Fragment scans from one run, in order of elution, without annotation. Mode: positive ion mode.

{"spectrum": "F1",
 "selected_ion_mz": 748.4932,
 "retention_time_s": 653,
 "mz": [101.0702, 365.1395, 615.5779, 725.4941, 725.8286, 726.1682, 726.5079, 726.8511, 744.4979, 744.8350, 745.1614, 745.5026, 745.8611, 746.8511],
 "rel_int": [8, 10, 6, 72, 100, 47, 32, 6, 12, 30, 14, 8, 6, 9]}

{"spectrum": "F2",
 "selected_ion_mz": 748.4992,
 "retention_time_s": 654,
 "mz": [615.5774, 643.4434, 725.4968, 725.8303, 726.1644, 726.5002, 726.8486, 733.1552, 744.4958, 744.8340, 745.1728, 745.5105, 746.4207, 748.4935],
 "rel_int": [16, 6, 59, 100, 52, 18, 9, 5, 16, 33, 17, 12, 5, 11]}

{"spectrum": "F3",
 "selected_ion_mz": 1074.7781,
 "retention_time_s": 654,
 "mz": [115.0740, 117.0916, 197.1139, 337.1029, 447.2977, 725.4921, 737.4930, 795.5392, 853.5914, 911.6270, 969.6658, 1027.6708, 1073.2469, 1074.7671],
 "rel_int": [15, 17, 13, 14, 14, 14, 33, 24, 15, 20, 19, 13, 16, 100]}

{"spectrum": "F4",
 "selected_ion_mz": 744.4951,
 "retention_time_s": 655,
 "mz": [87.0422, 117.0881, 229.1409, 395.4685, 725.4987, 725.8315, 726.1684, 726.5092, 726.8416, 727.1704, 742.5185, 742.5987, 742.8527, 744.4981],
 "rel_int": [12, 11, 9, 7, 91, 81, 46, 18, 7, 8, 23, 9, 23, 100]}

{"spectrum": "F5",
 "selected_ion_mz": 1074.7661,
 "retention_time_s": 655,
 "mz": [117.0908, 389.2592, 505.3334, 621.4183, 725.4997, 737.4958, 738.4943, 767.5374, 795.5391, 796.5468, 853.5701, 911.6318, 970.6749, 1074.7694],
 "rel_int": [19, 13, 15, 15, 13, 13, 21, 15, 17, 15, 14, 21, 14, 100]}

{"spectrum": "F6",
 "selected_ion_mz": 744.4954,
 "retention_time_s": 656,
 "mz": [87.0445, 200.1224, 258.1610, 365.1335, 725.4952, 725.8339, 725.9654, 726.1683, 726.4980, 726.8397, 741.1825, 742.5157, 742.8414, 744.5000],
 "rel_int": [16, 7, 9, 6, 76, 68, 5, 54, 17, 11, 8, 27, 39, 100]}

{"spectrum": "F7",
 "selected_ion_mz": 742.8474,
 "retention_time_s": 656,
 "mz": [81.0294, 87.0425, 200.1217, 229.1449, 258.1625, 337.1071, 408.2859, 725.4979, 725.8267, 739.0143, 739.4986, 739.5944, 740.5945, 742.8483],
 "rel_int": [43, 45, 20, 29, 23, 27, 22, 68, 58, 27, 35, 24, 22, 100]}

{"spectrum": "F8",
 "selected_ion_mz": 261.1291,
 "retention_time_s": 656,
 "mz": [90.9780, 138.1049, 149.0649, 164.0703, 164.9302, 231.8955, 238.8724, 245.1528, 259.1169, 261.1263],
 "rel_int": [13, 5, 4, 4, 4, 3, 3, 4, 3, 100]}

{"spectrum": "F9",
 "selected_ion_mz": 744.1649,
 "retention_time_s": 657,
 "mz": [81.0312, 87.0434, 258.1617, 343.8860, 365.1388, 389.2640, 725.4984, 725.8303, 726.1687, 726.4941, 741.1906, 741.4924, 742.5158, 744.1653],
 "rel_int": [13, 13, 8, 8, 7, 8, 51, 70, 39, 19, 11, 12, 20, 100]}

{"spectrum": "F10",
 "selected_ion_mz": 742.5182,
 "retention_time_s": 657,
 "mz": [81.0296, 87.0448, 315.2054, 317.2184, 369.2323, 725.4962, 725.8315, 739.0178, 739.5948, 740.1542, 740.4799, 740.6035, 740.8517, 742.5078],
 "rel_int": [24, 84, 35, 43, 24, 91, 35, 30, 48, 29, 42, 45, 34, 100]}

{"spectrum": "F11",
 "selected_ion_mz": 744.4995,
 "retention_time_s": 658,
 "mz": [81.0312, 87.0442, 203.1288, 525.3564, 725.5003, 725.8293, 726.1667, 726.5023, 726.8344, 741.5113, 742.1666, 742.5168, 742.8485, 744.5031],
 "rel_int": [8, 15, 4, 3, 23, 35, 19, 10, 5, 4, 4, 18, 18, 100]}

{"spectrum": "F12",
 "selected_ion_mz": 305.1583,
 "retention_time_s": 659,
 "mz": [90.9788, 91.0545, 113.0555, 212.2374, 223.2679, 231.1210, 263.0933, 271.7484, 287.1404, 289.1242, 303.1393, 305.1564],
 "rel_int": [2, 4, 4, 18, 2, 4, 3, 4, 2, 3, 9, 100]}

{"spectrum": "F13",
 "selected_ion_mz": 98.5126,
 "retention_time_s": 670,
 "mz": [77.9993, 78.9997, 84.9454, 87.0039, 88.0045, 90.9467, 95.0048, 96.0094, 97.0104],
 "rel_int": [20, 4, 3, 71, 8, 9, 6, 100, 14]}

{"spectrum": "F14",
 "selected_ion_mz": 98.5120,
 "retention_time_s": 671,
 "mz": [78.0011, 86.0061, 87.0048, 87.0791, 90.9464, 95.0085, 95.9752, 96.0098, 97.0118],
 "rel_int": [5, 4, 100, 2, 9, 4, 2, 68, 5]}

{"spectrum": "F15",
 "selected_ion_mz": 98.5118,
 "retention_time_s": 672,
 "mz": [76.9995, 77.9981, 80.9740, 83.0905, 86.0061, 87.0040, 88.0042, 89.9524, 90.9483, 95.0122, 96.0101, 97.0083],
 "rel_int": [4, 4, 4, 7, 11, 100, 3, 2, 13, 4, 58, 27]}

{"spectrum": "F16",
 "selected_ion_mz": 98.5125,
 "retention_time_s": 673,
 "mz": [80.9756, 81.0536, 87.0035, 87.0516, 87.1067, 87.9879, 88.0054, 88.9539, 95.0124, 96.0097, 96.8913, 97.0095],
 "rel_int": [5, 5, 79, 8, 4, 7, 5, 5, 4, 100, 4, 21]}

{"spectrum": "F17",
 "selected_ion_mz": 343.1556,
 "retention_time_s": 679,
 "mz": [105.0331, 106.0387, 118.9149, 149.0625, 163.0753, 164.0766, 264.9030, 286.3531, 295.8403, 305.7979, 317.8685, 318.8941, 319.9879, 330.8832],
 "rel_int": [39, 16, 5, 8, 100, 8, 5, 4, 5, 5, 4, 9, 11, 6]}

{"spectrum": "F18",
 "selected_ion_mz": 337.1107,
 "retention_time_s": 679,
 "mz": [98.9838, 206.8102, 250.8829, 252.8828, 268.8869, 276.8802, 278.8820, 279.8831, 294.8258, 312.8348, 314.8652, 316.9972, 330.8447, 332.8499],
 "rel_int": [31, 12, 31, 13, 10, 10, 10, 15, 16, 18, 10, 14, 100, 17]}

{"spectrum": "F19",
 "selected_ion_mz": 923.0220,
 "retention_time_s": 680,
 "mz": [229.9206, 247.9315, 319.9336, 321.9263, 339.9373, 453.9475, 545.9589, 565.9653, 657.9712, 677.9771, 678.9813, 789.9919, 790.9892, 923.0147],
 "rel_int": [8, 18, 9, 12, 7, 10, 8, 10, 6, 29, 9, 49, 9, 100]}

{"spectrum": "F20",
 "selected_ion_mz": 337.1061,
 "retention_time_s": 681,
 "mz": [98.9860, 152.9229, 163.0719, 242.8629, 277.8723, 285.8916, 292.9680, 294.8298, 312.8443, 313.0685, 314.8744, 330.8448, 332.8459, 337.1042],
 "rel_int": [2, 1, 1, 1, 1, 2, 1, 2, 2, 1, 1, 11, 2, 100]}

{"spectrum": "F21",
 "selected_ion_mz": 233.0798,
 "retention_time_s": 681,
 "mz": [106.0373, 137.9347, 150.9781, 170.9140, 184.9306, 193.9298, 200.9311, 208.9457, 210.9322, 211.9420, 217.8802, 218.0721, 229.8973, 233.0770],
 "rel_int": [8, 9, 8, 6, 8, 28, 16, 8, 9, 51, 9, 7, 8, 100]}

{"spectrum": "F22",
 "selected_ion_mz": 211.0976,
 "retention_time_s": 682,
 "mz": [84.9615, 105.0327, 149.0025, 149.0243, 149.0597, 150.0625, 170.9111, 173.9737, 180.9403, 188.9310, 190.9319, 193.9269, 205.0233, 205.9262],
 "rel_int": [6, 55, 6, 7, 100, 14, 7, 5, 7, 6, 6, 7, 5, 6]}

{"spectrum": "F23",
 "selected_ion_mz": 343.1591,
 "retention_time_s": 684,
 "mz": [105.0332, 106.0352, 107.0888, 144.1072, 150.0625, 154.9390, 163.0751, 164.0781, 179.0060, 286.8706, 287.8657, 310.9854, 315.8450, 331.8371],
 "rel_int": [27, 5, 4, 4, 3, 5, 100, 12, 3, 5, 4, 4, 3, 3]}

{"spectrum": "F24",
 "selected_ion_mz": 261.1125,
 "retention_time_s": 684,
 "mz": [170.9693, 172.9539, 203.1792, 204.9249, 213.9780, 215.0275, 224.8927, 227.1697, 237.8920, 238.0008, 238.9275, 252.8851, 261.1098],
 "rel_int": [6, 4, 5, 5, 7, 10, 7, 6, 7, 7, 16, 8, 100]}

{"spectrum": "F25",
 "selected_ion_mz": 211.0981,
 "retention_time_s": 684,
 "mz": [85.0971, 96.0520, 105.0349, 149.0591, 150.0629, 151.0523, 163.0804, 168.9549, 170.9101, 188.9261, 193.9314, 194.0199, 195.1291, 195.9607],
 "rel_int": [5, 4, 37, 100, 15, 5, 4, 4, 8, 9, 4, 4, 9, 5]}

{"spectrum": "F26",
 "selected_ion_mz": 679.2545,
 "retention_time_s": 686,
 "mz": [337.1091, 339.1166, 365.1389, 366.1487, 398.8271, 481.9304, 489.2459, 497.7571, 510.7239, 515.7535, 531.9622, 589.1558, 605.8458, 640.8790],
 "rel_int": [26, 11, 100, 11, 7, 7, 7, 7, 10, 7, 9, 8, 8, 7]}

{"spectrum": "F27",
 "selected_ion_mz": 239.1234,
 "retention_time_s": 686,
 "mz": [91.0555, 105.0340, 153.1274, 154.9441, 163.0753, 163.1605, 188.9233, 194.9453, 197.9504, 197.9795, 203.9604, 211.9418, 216.9210, 233.0114],
 "rel_int": [9, 39, 11, 9, 100, 10, 60, 11, 10, 8, 9, 47, 19, 9]}

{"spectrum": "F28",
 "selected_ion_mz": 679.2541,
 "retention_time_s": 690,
 "mz": [210.0937, 337.1049, 338.1067, 365.1351, 366.1377, 378.7707, 423.0956, 483.0064, 496.8037, 594.8275, 605.1135, 623.3613, 628.6021, 653.6593],
 "rel_int": [7, 56, 16, 100, 30, 7, 8, 9, 8, 9, 9, 8, 9, 9]}

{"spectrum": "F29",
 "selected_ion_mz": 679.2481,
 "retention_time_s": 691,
 "mz": [105.0337, 337.1041, 338.1093, 364.9000, 365.1371, 366.1367, 398.8907, 502.9459, 539.6762, 555.7933, 556.8920, 581.5452, 585.8783, 650.2280],
 "rel_int": [14, 45, 11, 8, 100, 42, 9, 8, 10, 9, 9, 9, 9, 11]}

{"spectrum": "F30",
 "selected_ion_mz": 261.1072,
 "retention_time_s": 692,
 "mz": [154.9376, 157.9614, 170.9372, 177.9335, 198.9728, 201.9313, 204.9526, 215.0235, 225.1493, 234.9006, 236.9998, 238.9487, 249.0526, 261.1096],
 "rel_int": [4, 4, 4, 4, 5, 5, 5, 5, 5, 4, 5, 5, 5, 100]}

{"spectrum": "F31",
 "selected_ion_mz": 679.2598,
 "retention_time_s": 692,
 "mz": [105.0321, 128.0712, 163.0693, 202.0303, 243.1015, 337.1028, 338.1055, 346.9620, 365.1339, 365.7107, 366.1412, 467.0084, 555.7230, 653.4354],
 "rel_int": [6, 10, 7, 8, 7, 56, 17, 6, 100, 9, 12, 6, 10, 6]}

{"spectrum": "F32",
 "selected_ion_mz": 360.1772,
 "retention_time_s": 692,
 "mz": [105.0337, 163.0761, 164.0809, 170.9159, 211.1382, 212.9844, 234.9089, 247.9557, 295.7730, 295.8768, 303.8557, 314.8682, 332.8893, 338.8556],
 "rel_int": [20, 100, 12, 4, 4, 6, 10, 3, 4, 4, 3, 6, 5, 4]}

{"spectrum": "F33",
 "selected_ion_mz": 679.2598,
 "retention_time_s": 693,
 "mz": [222.1067, 337.0677, 337.1070, 338.1063, 339.1246, 365.1378, 366.1370, 467.6902, 486.7388, 494.6920, 558.2379, 596.1037, 598.8830, 634.2404],
 "rel_int": [8, 12, 67, 14, 9, 100, 42, 7, 6, 8, 9, 6, 7, 9]}

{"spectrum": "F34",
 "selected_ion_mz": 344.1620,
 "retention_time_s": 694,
 "mz": [105.0335, 163.0761, 164.0757, 188.9248, 244.9589, 320.8886, 324.8531],
 "rel_int": [24, 100, 11, 3, 2, 2, 3]}

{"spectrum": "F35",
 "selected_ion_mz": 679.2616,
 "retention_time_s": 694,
 "mz": [105.0390, 281.2762, 337.1001, 338.1083, 365.1343, 366.1394, 372.8658, 417.4851, 420.7949, 447.6945, 535.9042, 541.7979, 584.9324, 587.8920],
 "rel_int": [9, 6, 33, 15, 100, 22, 6, 7, 7, 8, 6, 6, 6, 10]}

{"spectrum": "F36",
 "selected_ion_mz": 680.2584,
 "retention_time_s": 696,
 "mz": [149.0607, 205.0080, 336.8636, 337.1007, 365.1355, 366.1407, 366.8532, 520.6403, 523.6710, 569.7841, 574.6362, 592.6394, 628.2812, 659.7047],
 "rel_int": [7, 8, 5, 37, 100, 24, 6, 5, 6, 6, 7, 6, 6, 7]}

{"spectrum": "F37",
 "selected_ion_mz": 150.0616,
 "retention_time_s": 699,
 "mz": [77.0383, 93.0682, 104.9633, 105.0038, 105.0349, 106.0363, 107.0848, 108.9573, 150.0632],
 "rel_int": [7, 8, 6, 5, 100, 25, 7, 7, 88]}

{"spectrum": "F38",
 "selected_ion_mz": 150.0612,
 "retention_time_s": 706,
 "mz": [95.0463, 98.9851, 105.0335, 126.9783, 131.9354, 140.9571, 150.0636],
 "rel_int": [8, 13, 100, 9, 9, 14, 75]}

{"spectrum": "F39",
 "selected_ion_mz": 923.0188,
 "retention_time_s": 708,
 "mz": [247.9312, 250.9064, 319.9328, 337.1072, 433.9405, 453.9453, 545.9589, 563.9595, 565.9582, 677.9742, 678.9730, 789.9887, 790.9951, 923.0074],
 "rel_int": [29, 8, 12, 7, 9, 10, 9, 10, 18, 53, 6, 58, 7, 100]}

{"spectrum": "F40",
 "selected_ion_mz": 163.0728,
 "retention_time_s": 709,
 "mz": [95.0518, 98.9857, 104.9552, 105.0337, 106.0412, 116.9723, 117.9759, 119.0039, 137.9836, 151.0518, 163.0757],
 "rel_int": [6, 5, 4, 77, 5, 5, 10, 5, 3, 6, 100]}

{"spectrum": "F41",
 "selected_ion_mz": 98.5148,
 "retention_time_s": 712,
 "mz": [81.0458, 87.0057, 87.8913, 88.0042, 96.0101],
 "rel_int": [44, 61, 28, 68, 100]}

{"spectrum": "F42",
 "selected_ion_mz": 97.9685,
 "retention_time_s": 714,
 "mz": [87.0049, 88.0038, 90.9483, 95.0110, 95.9942, 96.0103],
 "rel_int": [100, 89, 51, 60, 83, 94]}

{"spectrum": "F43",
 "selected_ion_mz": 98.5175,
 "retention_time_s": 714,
 "mz": [80.9760, 86.0031, 87.0052, 88.0051, 90.9439, 95.0715, 96.0092, 97.0101],
 "rel_int": [12, 8, 59, 10, 7, 13, 100, 9]}

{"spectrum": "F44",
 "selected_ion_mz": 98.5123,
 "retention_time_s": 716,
 "mz": [77.9991, 86.9936, 87.0046, 95.0081, 96.0089],
 "rel_int": [17, 17, 20, 20, 100]}

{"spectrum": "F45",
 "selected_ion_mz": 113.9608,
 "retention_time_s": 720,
 "mz": [90.9486, 91.9495, 92.9525, 95.0508, 100.9436, 108.9412, 108.9583, 113.9622],
 "rel_int": [80, 2, 4, 3, 18, 3, 10, 100]}

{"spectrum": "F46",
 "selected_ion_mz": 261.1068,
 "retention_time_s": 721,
 "mz": [153.0481, 167.9886, 178.0847, 195.0096, 227.1677, 234.0696, 234.9188, 235.0499, 235.1978, 236.9165, 238.9305, 243.1321, 252.0462, 261.1079],
 "rel_int": [9, 6, 6, 4, 5, 5, 8, 6, 7, 8, 10, 5, 5, 100]}

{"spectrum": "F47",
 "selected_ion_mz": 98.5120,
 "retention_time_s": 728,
 "mz": [87.0035, 95.9860, 96.0089, 97.0013],
 "rel_int": [43, 11, 100, 12]}

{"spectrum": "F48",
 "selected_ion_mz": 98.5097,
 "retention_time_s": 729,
 "mz": [78.0005, 85.9469, 87.0049, 90.9467, 96.0099],
 "rel_int": [25, 20, 100, 18, 46]}

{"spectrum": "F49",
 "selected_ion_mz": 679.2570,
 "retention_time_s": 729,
 "mz": [105.0326, 170.0573, 287.8027, 337.1032, 338.1082, 365.0738, 365.1371, 366.1362, 367.1477, 467.0284, 479.0880, 566.7382, 567.1833, 587.7889],
 "rel_int": [4, 4, 3, 49, 8, 5, 100, 25, 3, 4, 3, 3, 5, 3]}

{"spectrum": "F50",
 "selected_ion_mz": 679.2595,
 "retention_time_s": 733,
 "mz": [149.0686, 206.9371, 297.9141, 337.1038, 338.1041, 365.0703, 365.1366, 366.1378, 422.8127, 574.0919, 579.0170, 590.1488, 599.5594, 612.9851],
 "rel_int": [3, 3, 3, 54, 5, 2, 100, 13, 3, 2, 3, 3, 3, 3]}

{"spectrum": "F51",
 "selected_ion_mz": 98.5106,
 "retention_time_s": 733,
 "mz": [80.9735, 87.0042, 87.0617, 89.9426, 96.0098, 97.0104],
 "rel_int": [35, 100, 31, 32, 57, 32]}

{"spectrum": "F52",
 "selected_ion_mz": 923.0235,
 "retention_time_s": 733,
 "mz": [247.9306, 250.9100, 319.9314, 321.9304, 453.9416, 454.9341, 543.9722, 545.9579, 565.9659, 677.9765, 678.9731, 789.9887, 790.9888, 923.0134],
 "rel_int": [17, 13, 5, 11, 9, 7, 8, 11, 20, 37, 7, 60, 8, 100]}

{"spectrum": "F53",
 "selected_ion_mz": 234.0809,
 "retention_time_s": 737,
 "mz": [105.0362, 155.9732, 163.0340, 188.9242, 193.9305, 197.0154, 207.0107, 208.9367, 210.9350, 210.9860, 211.9395, 215.9661, 218.9156, 234.0801],
 "rel_int": [57, 27, 19, 56, 57, 20, 19, 35, 24, 19, 100, 20, 24, 98]}

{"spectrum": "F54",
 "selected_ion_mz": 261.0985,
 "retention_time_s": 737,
 "mz": [131.9740, 157.1026, 202.9056, 202.9877, 208.8830, 209.9594, 215.0126, 225.1443, 225.1795, 227.1562, 237.9994, 238.9934, 255.9103, 258.9272],
 "rel_int": [38, 40, 55, 43, 57, 40, 45, 100, 57, 40, 62, 43, 69, 64]}

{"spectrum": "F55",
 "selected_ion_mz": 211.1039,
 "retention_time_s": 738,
 "mz": [95.0494, 96.0523, 105.0099, 105.0329, 106.0372, 106.0506, 139.0379, 149.0586, 150.0648, 165.0853, 186.9675, 193.0867, 199.0494, 209.0343],
 "rel_int": [6, 4, 4, 53, 3, 4, 3, 100, 17, 4, 3, 4, 5, 4]}

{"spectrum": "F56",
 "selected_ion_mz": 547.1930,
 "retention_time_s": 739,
 "mz": [233.0760, 288.8356, 299.9302, 327.0387, 337.1040, 338.1052, 342.7924, 354.0455, 425.4873, 430.7995, 440.7706, 451.8504, 488.4361, 526.9786],
 "rel_int": [12, 4, 4, 5, 100, 16, 4, 6, 4, 4, 5, 4, 5, 5]}

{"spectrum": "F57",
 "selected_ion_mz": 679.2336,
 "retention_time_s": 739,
 "mz": [105.0333, 163.0735, 311.0258, 337.1052, 338.1012, 348.2358, 365.0901, 365.1372, 366.1421, 466.9496, 472.7831, 500.4808, 540.3021, 631.7711],
 "rel_int": [4, 4, 4, 43, 9, 5, 8, 100, 18, 4, 5, 4, 5, 4]}

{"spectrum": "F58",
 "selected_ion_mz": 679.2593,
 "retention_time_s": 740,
 "mz": [310.3568, 328.8496, 337.1028, 338.1106, 365.1361, 366.1367, 366.3534, 367.1489, 462.9241, 531.3854, 545.2869, 547.6206, 571.0443, 623.0017],
 "rel_int": [4, 4, 45, 8, 100, 23, 3, 4, 3, 3, 3, 3, 3, 4]}

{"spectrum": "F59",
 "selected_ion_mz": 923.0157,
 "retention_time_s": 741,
 "mz": [247.9329, 319.9347, 321.9289, 431.9557, 433.9435, 453.9510, 545.9567, 565.9628, 655.9733, 677.9771, 678.9725, 789.9881, 790.9895, 923.0140],
 "rel_int": [13, 15, 19, 9, 13, 9, 10, 40, 10, 57, 13, 60, 16, 100]}

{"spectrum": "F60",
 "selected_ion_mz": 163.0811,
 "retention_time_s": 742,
 "mz": [105.0339, 114.9664, 117.0539, 133.9677, 152.0409],
 "rel_int": [100, 21, 26, 17, 22]}

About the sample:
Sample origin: Homo sapiens
MS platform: maXis
Preparation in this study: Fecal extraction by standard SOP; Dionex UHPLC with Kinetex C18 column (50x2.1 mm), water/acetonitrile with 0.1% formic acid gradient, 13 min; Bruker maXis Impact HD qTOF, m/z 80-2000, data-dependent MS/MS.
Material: feces
Project: Danone fermentation study
